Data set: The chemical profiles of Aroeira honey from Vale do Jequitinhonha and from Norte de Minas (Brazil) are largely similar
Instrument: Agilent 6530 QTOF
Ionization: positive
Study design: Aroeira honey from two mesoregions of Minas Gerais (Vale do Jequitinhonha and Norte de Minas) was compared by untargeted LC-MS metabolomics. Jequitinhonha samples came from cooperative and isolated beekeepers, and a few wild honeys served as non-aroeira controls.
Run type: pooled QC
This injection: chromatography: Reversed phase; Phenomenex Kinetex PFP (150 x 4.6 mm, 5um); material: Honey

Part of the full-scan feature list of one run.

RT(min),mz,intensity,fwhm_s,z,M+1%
7.86,329.174,2.3e3,11,-,-
7.87,225.108,1.3e3,8,-,-
7.87,175.087,1.2e3,9,-,-
7.87,289.095,1.2e3,6,-,-
7.89,204.101,1.6e3,8,-,-
7.89,143.034,1.3e3,8,-,-
7.89,134.893,1.4e3,25,-,-
7.90,244.942,1.5e3,13,-,-
7.90,320.128,1.3e3,5,-,-
7.92,146.062,2.1e3,5,-,-
7.92,363.118,1.5e3,24,-,-
7.93,479.167,1.9e3,4,-,-
7.94,231.120,2.5e3,15,-,-
7.94,176.072,1.1e3,5,-,-
7.94,289.118,3.8e3,5,-,-
7.94,371.168,3.5e3,3,1,23
7.94,387.162,2.3e3,5,-,-
7.94,391.207,1.6e3,9,-,-
7.95,240.061,4.8e3,6,1,13
7.95,108.057,4.7e3,4,-,-
7.95,120.057,3.6e3,5,-,-
7.95,234.046,3.5e3,5,-,-
7.95,218.079,2.6e3,4,-,-
7.95,119.048,1.9e3,5,-,-
7.95,429.134,1.7e3,3,-,-
7.95,316.172,1.5e3,4,-,-
7.95,138.096,1.3e3,5,-,-
7.96,107.050,4.9e3,4,-,-
7.96,501.158,4.2e3,4,1,25
7.96,149.060,2.6e3,7,-,-
7.96,117.058,2.4e3,3,-,-
7.96,314.159,1.8e3,10,-,-
7.96,285.991,1.7e3,3,-,-
7.96,359.121,1.4e3,4,-,-
7.96,229.101,1.3e3,4,-,-
7.97,240.945,2.1e3,7,-,-
7.97,105.047,1.9e3,4,-,-
7.97,365.108,1.9e3,15,-,-
7.97,144.082,1.2e3,8,-,-
7.97,499.193,1.1e3,7,-,-
7.98,323.161,4.1e3,4,-,-
7.98,360.107,3.7e3,8,1,30
7.98,305.151,2.0e3,4,-,-
7.98,449.193,1.1e3,4,-,-
7.99,296.149,2.0e3,10,-,-
7.99,143.033,1.2e3,4,-,-
7.99,123.044,1.2e3,9,-,-
7.99,217.108,1.2e3,10,-,-
8.00,378.117,1.7e3,6,-,-
8.00,244.940,1.6e3,7,-,-
8.00,228.104,1.3e3,7,-,-
8.00,320.186,1.2e3,5,-,-
8.00,126.949,1.1e3,7,-,-
8.01,158.997,1.2e3,11,-,-
8.01,194.118,1.1e3,17,-,-
8.02,302.197,1.8e3,5,-,-
8.03,127.038,2.3e3,15,-,-
8.04,529.203,4.5e3,12,-,-
8.04,165.054,1.7e3,5,-,-
8.04,228.101,1.6e3,3,-,-
8.04,122.064,1.1e3,5,-,-
8.05,309.097,3.6e3,8,-,-
8.05,351.081,1.8e3,33,-,-
8.05,469.133,1.3e3,4,-,-
8.05,289.088,1.6e3,3,-,-
8.06,258.077,2.3e3,4,-,-
8.06,124.040,1.4e3,4,-,-
8.06,105.033,1.2e3,10,-,-
8.06,306.091,1.1e3,5,-,-
8.06,303.144,1.1e3,5,-,-
8.07,121.029,2.6e3,8,-,-
8.08,132.081,4.9e3,5,1,16
8.08,297.241,2.2e3,23,-,-
8.08,323.074,1.5e3,5,-,-
8.08,167.033,1.2e3,14,-,-
8.08,323.112,1.1e3,4,-,-
8.08,369.145,1.1e3,5,-,-
8.09,178.087,3.1e3,5,-,-
8.09,238.108,1.6e3,5,-,-
8.09,338.144,1.4e3,19,-,-
8.10,132.045,4.6e3,4,1,18
8.10,227.127,2.6e3,4,-,-
8.10,368.103,1.5e3,9,-,-
8.10,123.116,1.1e3,14,-,-
8.10,104.050,1.1e3,5,-,-
8.11,242.093,2.7e3,5,-,-
8.11,149.057,1.5e3,3,-,-
8.12,273.125,1.4e3,8,-,-
8.12,277.119,1.1e3,7,-,-
8.13,204.064,1.5e3,3,-,-
8.13,365.104,1.5e3,14,-,-
8.13,150.125,1.1e3,3,-,-
8.14,257.093,3.3e3,4,-,-
8.14,431.182,2.1e3,4,-,-
8.14,231.122,1.3e3,4,-,-
8.14,127.074,1.1e3,18,-,-
8.15,135.080,4.1e3,5,-,-
8.15,266.139,2.9e3,4,-,-
8.15,320.185,2.8e3,4,-,-
8.15,356.134,1.6e3,4,-,-
